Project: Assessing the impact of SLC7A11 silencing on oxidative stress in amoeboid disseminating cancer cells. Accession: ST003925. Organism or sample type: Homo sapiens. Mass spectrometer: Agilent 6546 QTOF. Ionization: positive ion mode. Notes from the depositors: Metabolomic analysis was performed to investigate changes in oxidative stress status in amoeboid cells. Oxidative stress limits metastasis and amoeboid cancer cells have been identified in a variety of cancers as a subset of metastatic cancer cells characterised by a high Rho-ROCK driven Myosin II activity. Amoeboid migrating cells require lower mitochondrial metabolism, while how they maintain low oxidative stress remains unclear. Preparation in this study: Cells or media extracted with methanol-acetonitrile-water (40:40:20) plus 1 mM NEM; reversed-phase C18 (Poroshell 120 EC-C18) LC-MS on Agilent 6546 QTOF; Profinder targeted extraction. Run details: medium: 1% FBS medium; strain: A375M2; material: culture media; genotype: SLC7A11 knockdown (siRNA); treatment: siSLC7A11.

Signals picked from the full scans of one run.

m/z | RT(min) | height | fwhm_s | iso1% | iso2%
148.049 | 8.47 | 4.7e4 | 7 | - | -
209.127 | 8.49 | 5.6e4 | 7 | 12 | -
277.077 | 8.52 | 1.4e5 | 31 | 14 | 3
209.090 | 8.54 | 5.2e4 | 36 | 14 | 5
295.127 | 8.60 | 6.9e5 | 4 | 15 | -
152.069 | 8.60 | 1.8e5 | 4 | 10 | -
134.059 | 8.60 | 6.4e4 | 4 | 8 | -
242.031 | 8.69 | 3.8e5 | 12 | 10 | 2
226.054 | 8.69 | 1.4e5 | 12 | 21 | 19
393.971 | 8.69 | 8.4e4 | 7 | 13 | -
124.990 | 8.70 | 1.4e5 | 11 | 6 | -
399.104 | 8.70 | 9.7e4 | 11 | - | -
180.062 | 8.72 | 7.2e6 | 10 | 9 | 1
196.026 | 8.72 | 2.4e5 | 10 | 10 | 1
371.989 | 8.72 | 2.4e5 | 12 | 11 | 3
177.053 | 8.72 | 2.1e5 | 9 | 19 | -
112.038 | 8.72 | 7.9e4 | 11 | - | -
356.012 | 8.72 | 4.7e4 | 11 | 24 | 26
305.154 | 8.74 | 1.1e5 | 6 | 16 | 3
408.167 | 8.75 | 7.5e5 | 5 | 20 | 5
249.059 | 8.75 | 5.3e4 | 9 | 13 | -
126.054 | 8.79 | 2.5e6 | 12 | 7 | 1
113.022 | 8.79 | 1.3e6 | 13 | 6 | 1
188.069 | 8.80 | 4.1e6 | 7 | 13 | 1
146.059 | 8.80 | 1.1e6 | 7 | 10 | 1
205.095 | 8.80 | 1.1e6 | 7 | 13 | 1
118.064 | 8.80 | 7.7e5 | 6 | 9 | -
144.079 | 8.80 | 7.4e5 | 6 | 11 | -
158.080 | 8.80 | 4.4e5 | 7 | - | -
143.072 | 8.80 | 4.3e5 | 7 | - | -
159.090 | 8.80 | 4.2e5 | 6 | 12 | -
132.080 | 8.80 | 4.2e5 | 6 | 12 | -
115.053 | 8.80 | 3.1e5 | 7 | 12 | -
117.056 | 8.80 | 2.9e5 | 7 | - | -
170.058 | 8.80 | 2.5e5 | 8 | 13 | 1
142.064 | 8.80 | 2.4e5 | 6 | - | -
130.064 | 8.80 | 1.7e5 | 8 | 13 | -
400.114 | 8.80 | 1.0e5 | 8 | 18 | 5
227.077 | 8.80 | 7.2e4 | 6 | 15 | -
117.068 | 8.80 | 6.4e4 | 7 | - | -
160.074 | 8.80 | 5.3e4 | 10 | 11 | -
406.169 | 8.85 | 6.5e5 | 6 | 20 | -
360.163 | 8.85 | 8.3e4 | 6 | 21 | 4
428.150 | 8.87 | 5.0e4 | 7 | 26 | -
793.324 | 8.94 | 1.2e5 | 5 | 42 | 14
215.137 | 8.94 | 1.0e5 | 7 | 14 | -
281.078 | 8.94 | 7.6e4 | 8 | 16 | -
507.226 | 8.94 | 6.2e4 | 6 | 43 | 21
815.308 | 8.94 | 5.7e4 | 5 | 42 | 11
124.074 | 8.94 | 5.3e4 | 7 | 9 | -
809.291 | 8.94 | 4.8e4 | 5 | 39 | 14
197.127 | 8.96 | 1.6e7 | 8 | 14 | 1
243.132 | 8.96 | 1.2e6 | 7 | 13 | 2
287.095 | 8.96 | 9.5e5 | 6 | 13 | 2
265.113 | 8.96 | 3.8e5 | 7 | 15 | 2
551.202 | 8.96 | 1.6e5 | 5 | 28 | 6
523.203 | 8.96 | 1.5e5 | 5 | 28 | 7
457.041 | 8.96 | 1.2e5 | 7 | 16 | 4
169.132 | 8.96 | 1.1e5 | 7 | 10 | -
155.116 | 8.96 | 1.0e5 | 7 | 10 | -
143.080 | 8.96 | 9.5e4 | 8 | - | -
765.327 | 8.96 | 6.0e4 | 5 | 35 | 10
529.215 | 8.96 | 5.9e4 | 5 | 28 | 12
699.165 | 8.96 | 5.4e4 | 7 | 33 | 9
181.065 | 9.02 | 4.8e4 | 7 | - | -
349.180 | 9.04 | 1.3e5 | 5 | 20 | 4
214.916 | 9.04 | 1.2e5 | 9 | 2 | -
196.906 | 9.04 | 9.2e4 | 8 | - | -
118.919 | 9.04 | 5.6e4 | 8 | - | -
212.087 | 9.06 | 4.8e5 | 5 | 11 | 2
127.038 | 9.06 | 7.6e4 | 5 | - | -
406.168 | 9.12 | 7.2e4 | 7 | 23 | -
347.049 | 9.12 | 5.3e4 | 6 | 14 | -
188.028 | 9.14 | 6.0e5 | 6 | 8 | 1
138.021 | 9.14 | 2.3e5 | 10 | 7 | -
221.111 | 9.14 | 1.8e5 | 8 | 24 | 18
357.973 | 9.14 | 1.3e5 | 8 | 10 | 3
353.066 | 9.14 | 1.2e5 | 6 | 14 | 3
237.089 | 9.14 | 1.0e5 | 8 | 14 | -
182.011 | 9.14 | 8.5e4 | 10 | 7 | -
379.954 | 9.14 | 6.7e4 | 8 | 11 | 4
220.933 | 9.14 | 5.6e4 | 9 | - | -
518.105 | 9.14 | 4.9e4 | 5 | 26 | -
281.078 | 9.14 | 4.8e4 | 8 | 13 | -
309.102 | 9.14 | 4.7e4 | 6 | - | -
126.054 | 9.16 | 3.3e6 | 10 | 7 | 1
166.046 | 9.16 | 1.0e6 | 8 | 7 | -
325.068 | 9.16 | 8.2e5 | 6 | 13 | 3
309.090 | 9.16 | 2.5e5 | 7 | 27 | 19
144.064 | 9.16 | 1.9e5 | 16 | 8 | -
468.125 | 9.16 | 5.7e4 | 6 | 24 | -
351.090 | 9.17 | 5.6e4 | 10 | 17 | -
345.102 | 9.21 | 6.3e4 | 10 | 21 | -
488.130 | 9.22 | 1.0e5 | 9 | 27 | 5
261.121 | 9.24 | 3.6e6 | 7 | 18 | 2
307.126 | 9.24 | 2.2e6 | 8 | 19 | 3
135.066 | 9.24 | 1.1e6 | 7 | 9 | 1
329.108 | 9.24 | 5.4e5 | 6 | 18 | 3
165.053 | 9.24 | 3.4e5 | 7 | 18 | -
107.048 | 9.24 | 2.1e5 | 7 | - | -
120.043 | 9.24 | 6.5e4 | 6 | 10 | -
123.043 | 9.26 | 2.3e5 | 7 | 8 | -
134.059 | 9.26 | 1.3e5 | 8 | - | -
119.048 | 9.26 | 1.0e5 | 8 | 15 | 7
521.035 | 9.26 | 6.9e4 | 8 | 21 | 6
147.043 | 9.26 | 6.9e4 | 7 | 11 | -
311.155 | 9.27 | 1.5e5 | 5 | 16 | -
408.166 | 9.29 | 7.7e4 | 6 | 25 | 7
393.206 | 9.31 | 1.4e5 | 5 | 22 | 4
325.068 | 9.32 | 3.9e5 | 5 | 15 | -
309.090 | 9.32 | 1.3e5 | 6 | 31 | 19
221.111 | 9.32 | 1.1e5 | 6 | 23 | 16
237.089 | 9.32 | 6.7e4 | 6 | 12 | -
188.028 | 9.34 | 3.8e5 | 6 | 7 | 1
379.954 | 9.34 | 5.8e4 | 6 | 10 | -
353.067 | 9.34 | 5.7e4 | 5 | 15 | -
377.142 | 9.42 | 2.3e5 | 5 | 21 | 3
246.168 | 9.42 | 2.1e5 | 6 | 15 | 2
180.061 | 9.42 | 2.1e5 | 8 | 10 | 1
399.124 | 9.42 | 9.9e4 | 6 | 25 | 4
261.121 | 9.47 | 5.0e6 | 8 | 17 | 2
329.108 | 9.47 | 2.7e6 | 8 | 19 | 2
307.126 | 9.47 | 1.4e6 | 8 | 18 | 3
135.067 | 9.47 | 1.3e6 | 8 | 9 | 1
107.048 | 9.47 | 2.7e5 | 8 | - | -
165.053 | 9.47 | 2.6e5 | 8 | - | -
123.043 | 9.47 | 1.6e5 | 8 | 12 | -
134.059 | 9.47 | 1.4e5 | 8 | - | -
311.155 | 9.47 | 1.4e5 | 6 | 20 | -
119.048 | 9.47 | 8.8e4 | 8 | 16 | 8
120.043 | 9.47 | 7.6e4 | 8 | 9 | -
521.035 | 9.47 | 6.8e4 | 10 | 21 | 6
147.043 | 9.47 | 5.3e4 | 7 | 15 | -
635.225 | 9.49 | 9.7e4 | 7 | 43 | 12
651.191 | 9.49 | 6.1e4 | 7 | 37 | 9
351.089 | 9.52 | 1.1e5 | 8 | 18 | 3
587.197 | 9.52 | 5.5e4 | 5 | 30 | 8
197.127 | 9.54 | 1.3e7 | 8 | 13 | 1
265.113 | 9.54 | 1.3e6 | 8 | 12 | 2
243.132 | 9.54 | 4.5e5 | 8 | 14 | 2
437.232 | 9.54 | 1.4e5 | 6 | 20 | 5
155.116 | 9.54 | 9.0e4 | 7 | 11 | -
169.132 | 9.54 | 8.4e4 | 8 | 12 | -
523.203 | 9.54 | 8.0e4 | 5 | 24 | 7
143.080 | 9.54 | 6.6e4 | 7 | 9 | -
281.078 | 9.54 | 5.6e4 | 7 | 16 | -
287.095 | 9.56 | 6.5e5 | 6 | 12 | 2
457.041 | 9.56 | 6.2e4 | 7 | 15 | -
793.325 | 9.56 | 6.2e4 | 4 | 40 | 13
551.201 | 9.56 | 5.8e4 | 4 | 22 | -
181.095 | 9.57 | 2.4e6 | 6 | 11 | 1
229.098 | 9.57 | 1.6e6 | 6 | 12 | 5
133.030 | 9.57 | 1.9e5 | 6 | 7 | 5
297.085 | 9.57 | 1.6e5 | 6 | 16 | 6
319.067 | 9.57 | 1.4e5 | 5 | 14 | 6
227.100 | 9.57 | 7.6e4 | 6 | 14 | -
555.174 | 9.57 | 5.0e4 | 5 | 27 | 11
275.103 | 9.59 | 7.3e5 | 6 | 12 | 5
489.012 | 9.59 | 4.8e4 | 6 | 21 | 8
362.238 | 9.61 | 1.2e5 | 6 | 22 | 3
311.155 | 9.62 | 2.1e5 | 6 | 18 | 3
289.173 | 9.62 | 9.1e4 | 9 | 16 | 3
243.168 | 9.62 | 7.8e4 | 8 | 16 | -
240.121 | 9.62 | 4.8e4 | 5 | 17 | -
180.061 | 9.66 | 1.4e5 | 22 | 9 | 2
118.919 | 9.67 | 6.8e4 | 24 | - | -
174.184 | 9.72 | 5.0e4 | 5 | 12 | -
481.258 | 9.74 | 1.5e5 | 6 | 27 | 5
246.168 | 9.74 | 1.2e5 | 6 | 14 | -
299.064 | 9.77 | 8.0e4 | 6 | 13 | 7
491.122 | 9.79 | 4.5e5 | 9 | 23 | 11
513.104 | 9.79 | 7.7e4 | 9 | 23 | -
212.087 | 9.81 | 1.6e5 | 6 | 9 | 2
196.906 | 9.82 | 9.2e4 | 29 | - | -
214.916 | 9.84 | 1.3e5 | 29 | 3 | -
525.284 | 9.91 | 1.4e5 | 5 | 26 | 6
158.959 | 9.92 | 5.0e4 | 28 | - | -
491.122 | 9.94 | 7.6e5 | 10 | 22 | -
175.032 | 9.96 | 7.7e4 | 9 | 7 | -
321.060 | 9.96 | 4.8e4 | 10 | 12 | -
481.207 | 9.99 | 2.9e5 | 5 | 26 | 7
335.103 | 9.99 | 5.0e4 | 7 | 22 | -
503.189 | 9.99 | 4.8e4 | 5 | 25 | 8
385.241 | 10.01 | 5.5e4 | 5 | 19 | -
181.096 | 10.02 | 3.3e6 | 6 | 11 | 1
229.098 | 10.02 | 2.3e6 | 6 | 13 | 5
297.085 | 10.02 | 1.6e6 | 7 | 13 | 5
275.103 | 10.02 | 6.9e5 | 6 | 13 | 5
513.104 | 10.02 | 2.2e5 | 10 | 24 | 12
133.030 | 10.02 | 1.5e5 | 6 | 8 | 6
493.120 | 10.02 | 8.4e4 | 11 | 21 | 6
489.012 | 10.02 | 6.1e4 | 6 | 16 | 10
227.100 | 10.02 | 5.5e4 | 6 | 13 | -
319.067 | 10.04 | 2.9e5 | 8 | 17 | -
569.309 | 10.06 | 1.2e5 | 5 | 30 | 8
597.189 | 10.07 | 4.8e4 | 5 | 24 | -
475.321 | 10.09 | 1.2e5 | 6 | 30 | -
211.143 | 10.11 | 1.7e7 | 8 | 16 | -
257.147 | 10.11 | 2.3e6 | 8 | 15 | 2
143.080 | 10.11 | 1.5e6 | 7 | 7 | 1
301.111 | 10.11 | 1.3e6 | 5 | 13 | 2
279.129 | 10.11 | 4.3e5 | 7 | 14 | 2
551.234 | 10.11 | 2.2e5 | 6 | 29 | 6
579.232 | 10.11 | 2.0e5 | 5 | 28 | 5
101.070 | 10.11 | 1.9e5 | 7 | 6 | -
835.370 | 10.11 | 1.9e5 | 5 | 46 | 16
115.085 | 10.11 | 1.6e5 | 7 | 6 | -
557.248 | 10.11 | 1.1e5 | 5 | 32 | 9
807.374 | 10.11 | 1.0e5 | 5 | 44 | 13
829.355 | 10.11 | 8.7e4 | 5 | 43 | 15
183.147 | 10.11 | 8.3e4 | 7 | 12 | -
535.257 | 10.11 | 8.2e4 | 5 | 45 | 22
851.337 | 10.11 | 8.1e4 | 5 | 46 | 45
112.111 | 10.11 | 7.9e4 | 7 | 11 | -
857.354 | 10.11 | 7.3e4 | 5 | 45 | 12
727.196 | 10.11 | 7.1e4 | 6 | 31 | 8
573.215 | 10.11 | 6.5e4 | 6 | 28 | -
317.084 | 10.11 | 5.7e4 | 5 | 19 | -
169.132 | 10.11 | 5.0e4 | 7 | 11 | -
220.933 | 10.11 | 4.8e4 | 8 | - | -
125.070 | 10.11 | 4.8e4 | 7 | - | -
318.139 | 10.12 | 1.2e5 | 6 | 20 | -
491.122 | 10.17 | 2.5e5 | 11 | 24 | 14
335.103 | 10.19 | 7.6e4 | 7 | 21 | 6
160.041 | 10.19 | 6.8e4 | 6 | 9 | -
390.156 | 10.21 | 2.2e5 | 5 | 26 | 6
613.335 | 10.21 | 1.0e5 | 6 | 35 | 10
202.082 | 10.21 | 7.5e4 | 5 | - | -
180.100 | 10.21 | 4.8e4 | 5 | - | -
575.125 | 10.22 | 3.4e5 | 8 | 29 | 16
597.106 | 10.22 | 7.8e4 | 10 | 32 | 19
169.095 | 10.26 | 2.3e6 | 7 | 9 | 1
155.080 | 10.26 | 1.4e6 | 7 | 8 | 1
126.054 | 10.26 | 1.3e6 | 7 | 7 | 1
301.111 | 10.26 | 8.3e5 | 7 | 13 | 2
213.148 | 10.26 | 2.6e5 | 6 | - | -
551.234 | 10.26 | 1.7e5 | 6 | 29 | 7
127.085 | 10.26 | 1.6e5 | 7 | 11 | -
113.070 | 10.26 | 1.5e5 | 7 | 7 | -
229.152 | 10.26 | 1.5e5 | 7 | 13 | -
513.103 | 10.26 | 1.4e5 | 10 | 25 | 12
212.178 | 10.26 | 1.1e5 | 14 | - | -
211.125 | 10.26 | 1.0e5 | 6 | - | -
257.183 | 10.26 | 8.2e4 | 5 | - | -
807.373 | 10.26 | 8.2e4 | 5 | 42 | 12
557.247 | 10.26 | 7.4e4 | 5 | 32 | 11
295.094 | 10.26 | 7.3e4 | 8 | 18 | -
851.337 | 10.26 | 7.1e4 | 6 | 38 | 13
727.196 | 10.26 | 6.8e4 | 6 | 38 | 8
535.258 | 10.26 | 6.5e4 | 5 | 40 | 19
158.116 | 10.26 | 6.1e4 | 7 | 11 | -
829.355 | 10.26 | 5.9e4 | 6 | 42 | -
280.132 | 10.26 | 5.6e4 | 7 | - | -
579.232 | 10.27 | 1.4e5 | 5 | 29 | 7
835.369 | 10.27 | 1.4e5 | 5 | 45 | 16
471.056 | 10.27 | 1.2e5 | 7 | 16 | -
857.354 | 10.27 | 7.0e4 | 5 | 41 | 11
141.101 | 10.27 | 5.0e4 | 7 | 8 | -
368.118 | 10.32 | 8.0e4 | 6 | 22 | -
481.207 | 10.32 | 8.0e4 | 5 | 24 | 7
657.361 | 10.34 | 1.1e5 | 5 | 34 | 8
346.136 | 10.34 | 8.3e4 | 7 | 22 | 4
475.321 | 10.36 | 3.3e5 | 5 | 30 | 5
214.916 | 10.36 | 1.3e5 | 25 | - | -
158.959 | 10.36 | 5.0e4 | 24 | - | -
130.064 | 10.36 | 4.6e4 | 7 | 11 | -
196.906 | 10.37 | 1.0e5 | 24 | - | -
118.919 | 10.37 | 6.6e4 | 24 | - | -
588.404 | 10.41 | 5.9e4 | 5 | 37 | 9
701.386 | 10.46 | 6.6e4 | 5 | 32 | 9
318.139 | 10.47 | 5.1e4 | 6 | 18 | -
120.054 | 10.49 | 8.3e4 | 9 | 7 | -
175.032 | 10.54 | 1.3e5 | 10 | 8 | -
321.059 | 10.54 | 7.6e4 | 9 | 16 | -
473.103 | 10.54 | 5.1e4 | 8 | 26 | -
816.229 | 10.64 | 5.0e4 | 5 | 10 | -
372.119 | 10.67 | 3.8e5 | 14 | 18 | 6
348.113 | 10.69 | 1.1e5 | 7 | 18 | -
835.369 | 10.71 | 9.1e4 | 6 | 48 | 13
579.232 | 10.71 | 5.4e4 | 5 | 27 | -
301.111 | 10.72 | 4.6e5 | 7 | 14 | 2
471.056 | 10.72 | 7.8e4 | 8 | 18 | 7
557.248 | 10.72 | 6.6e4 | 6 | 32 | 10
211.142 | 10.74 | 1.6e7 | 8 | 15 | 1
169.095 | 10.74 | 2.2e6 | 7 | 9 | 1
279.129 | 10.74 | 1.6e6 | 8 | 15 | 2
257.147 | 10.74 | 1.4e6 | 7 | 14 | 2
155.080 | 10.74 | 1.3e6 | 8 | 9 | 1
126.054 | 10.74 | 1.2e6 | 8 | 7 | 1
127.085 | 10.74 | 1.5e5 | 8 | 7 | -
113.070 | 10.74 | 1.4e5 | 7 | 7 | -
551.233 | 10.74 | 1.3e5 | 6 | 31 | 6
229.152 | 10.74 | 6.9e4 | 8 | 16 | -
295.094 | 10.74 | 6.6e4 | 8 | 16 | -
112.111 | 10.74 | 6.0e4 | 7 | 11 | -
807.373 | 10.74 | 5.1e4 | 5 | 41 | 14
141.101 | 10.74 | 4.7e4 | 8 | - | -
829.355 | 10.74 | 4.6e4 | 5 | 42 | 15
535.258 | 10.74 | 4.6e4 | 6 | 38 | 19
355.060 | 10.76 | 9.1e5 | 8 | 21 | 5
273.088 | 10.76 | 6.0e4 | 9 | - | -
394.100 | 10.82 | 2.3e5 | 13 | 20 | 6
326.114 | 10.82 | 1.2e5 | 15 | 17 | 7
197.007 | 10.82 | 4.9e4 | 7 | 26 | -
515.164 | 10.84 | 8.1e4 | 5 | 26 | -
211.142 | 10.92 | 7.3e6 | 7 | 13 | 1
115.085 | 10.92 | 5.9e4 | 7 | - | -
143.080 | 10.94 | 5.9e5 | 7 | 7 | -
301.110 | 10.94 | 1.0e5 | 5 | - | -
101.070 | 10.94 | 7.3e4 | 7 | - | -
372.118 | 10.97 | 5.6e4 | 6 | - | -
515.163 | 11.01 | 7.0e4 | 7 | 33 | 13
355.059 | 11.14 | 1.7e5 | 15 | 27 | 7
174.056 | 11.26 | 9.1e5 | 10 | 9 | 5
136.074 | 11.26 | 1.3e5 | 10 | 9 | -
100.038 | 11.26 | 8.6e4 | 10 | 10 | 21
275.135 | 11.26 | 4.6e4 | 10 | 17 | -
309.123 | 11.27 | 3.8e6 | 8 | 19 | 5
331.105 | 11.27 | 1.6e6 | 9 | 18 | 5
353.112 | 11.27 | 8.1e5 | 10 | 18 | 6
128.051 | 11.27 | 5.0e5 | 10 | 8 | 5
160.040 | 11.27 | 4.4e5 | 11 | 7 | 5
335.102 | 11.27 | 3.7e5 | 11 | 19 | 6
253.128 | 11.27 | 3.4e5 | 9 | 16 | 2
375.094 | 11.27 | 3.4e5 | 10 | 19 | 6
177.100 | 11.27 | 3.0e5 | 10 | 14 | -
639.220 | 11.27 | 2.8e5 | 7 | 33 | 15
263.118 | 11.27 | 2.4e5 | 10 | 17 | 6
114.035 | 11.27 | 1.4e5 | 11 | 7 | 5
683.209 | 11.27 | 1.1e5 | 6 | 38 | 16
217.061 | 11.27 | 1.1e5 | 11 | 11 | 6
727.198 | 11.27 | 7.1e4 | 7 | 38 | 16
347.077 | 11.27 | 6.1e4 | 9 | 21 | 14
191.082 | 11.27 | 5.3e4 | 9 | - | -
164.050 | 11.27 | 5.2e4 | 10 | 13 | -
113.028 | 11.27 | 4.9e4 | 10 | - | -
188.068 | 11.32 | 6.1e5 | 4 | - | -
284.136 | 11.32 | 2.8e5 | 4 | 21 | -
352.122 | 11.32 | 2.3e5 | 4 | - | -
330.140 | 11.32 | 2.0e5 | 5 | 37 | -
132.079 | 11.32 | 1.3e5 | 4 | - | -
146.058 | 11.32 | 1.3e5 | 4 | - | -
118.063 | 11.32 | 8.5e4 | 5 | - | -
158.082 | 11.32 | 7.8e4 | 4 | - | -
144.079 | 11.32 | 7.2e4 | 5 | - | -
130.063 | 11.32 | 5.5e4 | 4 | - | -
117.056 | 11.32 | 5.0e4 | 4 | - | -
115.052 | 11.32 | 4.9e4 | 4 | - | -
143.071 | 11.32 | 4.9e4 | 5 | - | -
245.125 | 11.54 | 1.4e6 | 7 | 16 | 2
188.068 | 11.54 | 1.1e5 | 7 | 13 | -
284.136 | 11.54 | 1.1e5 | 7 | 20 | -
291.130 | 11.54 | 6.9e4 | 7 | 22 | -
330.141 | 11.54 | 5.6e4 | 7 | 17 | -
352.122 | 11.54 | 4.7e4 | 5 | 23 | -
119.071 | 11.56 | 3.2e5 | 6 | 10 | -
118.063 | 11.56 | 1.2e5 | 7 | - | -
119.071 | 12.02 | 1.4e6 | 7 | 9 | -
313.111 | 12.02 | 8.2e5 | 6 | 17 | 2
291.129 | 12.02 | 3.6e5 | 7 | 18 | 3
130.063 | 12.02 | 1.0e5 | 7 | 12 | -
103.052 | 12.02 | 9.9e4 | 7 | 15 | 8
335.093 | 12.02 | 8.5e4 | 5 | 19 | -
126.053 | 12.02 | 8.0e4 | 7 | 11 | 19
146.094 | 12.02 | 7.5e4 | 7 | 13 | -
245.125 | 12.04 | 6.0e6 | 7 | 16 | 2
118.063 | 12.04 | 4.3e5 | 7 | - | -
104.048 | 12.04 | 8.3e4 | 7 | 10 | -
117.055 | 12.04 | 5.3e4 | 7 | - | -
367.125 | 13.41 | 5.4e4 | 6 | 20 | -
328.157 | 13.47 | 8.3e4 | 6 | 18 | -
357.082 | 13.56 | 3.8e6 | 7 | 20 | 5
691.176 | 13.56 | 1.5e6 | 6 | 38 | 16
160.040 | 13.56 | 6.9e5 | 7 | 7 | 5
176.067 | 13.56 | 5.3e5 | 7 | 12 | 1
198.049 | 13.56 | 4.5e5 | 7 | 13 | 1
182.021 | 13.56 | 2.7e5 | 7 | 8 | 6
114.035 | 13.56 | 2.3e5 | 7 | 7 | 5
329.087 | 13.56 | 1.2e5 | 7 | 20 | 7
313.093 | 13.56 | 1.1e5 | 7 | 18 | 7
335.100 | 13.56 | 1.1e5 | 9 | 21 | 7
713.156 | 13.56 | 9.1e4 | 6 | 39 | 16
189.066 | 13.56 | 9.0e4 | 7 | 10 | 5
285.098 | 13.56 | 8.9e4 | 7 | 20 | 6
373.055 | 13.56 | 8.2e4 | 7 | 26 | 15
1047.249 | 13.56 | 5.9e4 | 6 | 63 | 34
379.063 | 13.56 | 5.9e4 | 7 | 22 | -
521.119 | 13.56 | 5.9e4 | 6 | 59 | -
354.073 | 13.56 | 4.9e4 | 7 | 45 | -
389.107 | 13.59 | 6.8e4 | 5 | 19 | -
266.168 | 13.81 | 9.2e4 | 5 | 14 | -
687.204 | 14.17 | 7.2e4 | 11 | 41 | 17
648.218 | 14.46 | 1.5e5 | 6 | 36 | 9
406.197 | 14.67 | 6.4e4 | 6 | 31 | -
257.132 | 14.86 | 5.2e4 | 7 | 14 | -
355.363 | 14.88 | 2.2e5 | 8 | 28 | 5
523.173 | 14.96 | 3.2e5 | 6 | 27 | 5
339.369 | 15.04 | 8.1e5 | 8 | 23 | 3
322.342 | 15.04 | 1.3e5 | 8 | 26 | 4
523.173 | 15.18 | 5.4e4 | 7 | - | -
